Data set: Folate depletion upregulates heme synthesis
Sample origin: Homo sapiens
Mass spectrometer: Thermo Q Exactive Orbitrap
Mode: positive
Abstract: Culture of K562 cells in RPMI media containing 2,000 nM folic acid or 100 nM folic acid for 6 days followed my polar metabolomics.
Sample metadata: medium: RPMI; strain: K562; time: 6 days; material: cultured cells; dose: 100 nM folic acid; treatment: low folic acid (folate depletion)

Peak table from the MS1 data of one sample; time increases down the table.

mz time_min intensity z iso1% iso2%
311.051 6.65 2.1e5 - - -
240.142 6.65 1.9e5 - - -
275.074 6.65 1.7e5 - - -
221.077 6.65 1.6e5 - - -
249.006 6.65 1.5e5 - - -
244.043 6.65 1.5e5 - - -
267.098 6.65 1.5e5 - - -
378.043 6.69 5.0e5 - - -
206.066 6.69 3.3e5 - - -
249.108 6.69 2.2e5 - - -
415.018 6.69 1.8e5 - - -
380.060 6.69 1.8e5 - - -
370.991 6.69 1.2e5 - - -
220.045 6.69 1.2e5 - - -
176.056 6.69 1.1e5 - - -
203.067 6.69 1.1e5 - - -
281.038 6.69 9.7e4 - - -
158.045 6.73 1.1e6 - - -
230.066 6.73 9.7e5 1 11 -
225.040 6.73 7.5e5 - - -
289.103 6.73 7.1e5 - - -
113.071 6.73 5.2e5 - - -
311.086 6.73 4.9e5 - - -
404.083 6.73 4.5e5 - - -
338.051 6.73 4.1e5 - - -
173.092 6.73 3.8e5 - - -
317.098 6.73 3.2e5 - - -
202.035 6.73 2.9e5 - - -
282.082 6.73 2.9e5 - - -
308.061 6.73 2.8e5 - - -
246.061 6.73 2.7e5 - - -
137.071 6.73 2.2e5 - - -
366.043 6.73 2.2e5 - - -
388.087 6.73 1.7e5 - - -
221.113 6.73 1.7e5 - - -
167.082 6.73 1.7e5 - - -
141.018 6.73 1.6e5 - - -
231.996 6.73 1.6e5 - - -
305.134 6.73 1.3e5 - - -
275.051 6.73 1.1e5 - - -
261.091 6.73 1.0e5 - - -
113.023 6.73 1.0e5 - - -
233.003 6.76 7.0e5 - - -
184.024 6.76 6.7e5 - - -
227.064 6.76 6.2e5 - - -
204.087 6.76 5.5e5 - - -
260.075 6.76 4.0e5 - - -
254.064 6.76 3.1e5 - - -
261.145 6.76 3.0e5 - - -
287.038 6.76 2.8e5 - - -
147.077 6.76 2.6e5 - - -
203.139 6.76 2.5e5 - - -
261.121 6.76 2.3e5 - - -
259.056 6.76 1.8e5 - - -
242.030 6.76 1.6e5 - - -
225.051 6.76 1.5e5 - - -
410.093 6.76 1.3e5 - - -
136.003 6.76 1.3e5 - - -
205.082 6.80 1.2e6 - - -
191.103 6.80 7.7e5 - - -
244.080 6.80 4.0e5 - - -
284.075 6.80 2.1e5 - - -
224.016 6.80 1.8e5 - - -
307.093 6.80 1.7e5 - - -
86.060 6.80 1.7e5 - - -
252.108 6.80 1.3e5 - - -
782.569 6.80 1.2e5 - - -
258.109 6.80 1.1e5 - - -
199.083 6.83 7.4e5 - - -
345.093 6.83 6.2e5 - - -
208.024 6.83 4.2e5 - - -
196.061 6.83 3.8e5 - - -
247.043 6.83 3.5e5 - - -
115.123 6.83 3.3e5 - - -
202.119 6.83 2.3e5 - - -
131.045 6.83 2.2e5 - - -
250.140 6.83 2.0e5 - - -
126.055 6.83 1.6e5 - - -
367.075 6.83 1.6e5 - - -
172.044 6.83 1.4e5 - - -
423.104 6.83 1.4e5 - - -
150.076 6.83 1.3e5 - - -
242.077 6.83 1.1e5 - - -
280.103 6.83 9.9e4 - - -
267.061 6.83 9.6e4 - - -
311.038 6.87 8.2e5 - - -
314.031 6.87 5.3e5 - - -
146.045 6.87 4.4e5 - - -
187.108 6.87 4.0e5 - - -
130.086 6.87 3.0e5 - - -
143.045 6.87 2.5e5 - - -
102.128 6.87 2.0e5 - - -
257.029 6.87 1.7e5 - - -
362.109 6.87 1.4e5 - - -
146.981 6.87 1.3e5 - - -
408.114 6.87 1.3e5 - - -
330.005 6.87 1.2e5 - - -
179.043 6.87 1.1e5 - - -
111.019 6.87 1.1e5 - - -
190.035 6.87 1.0e5 - - -
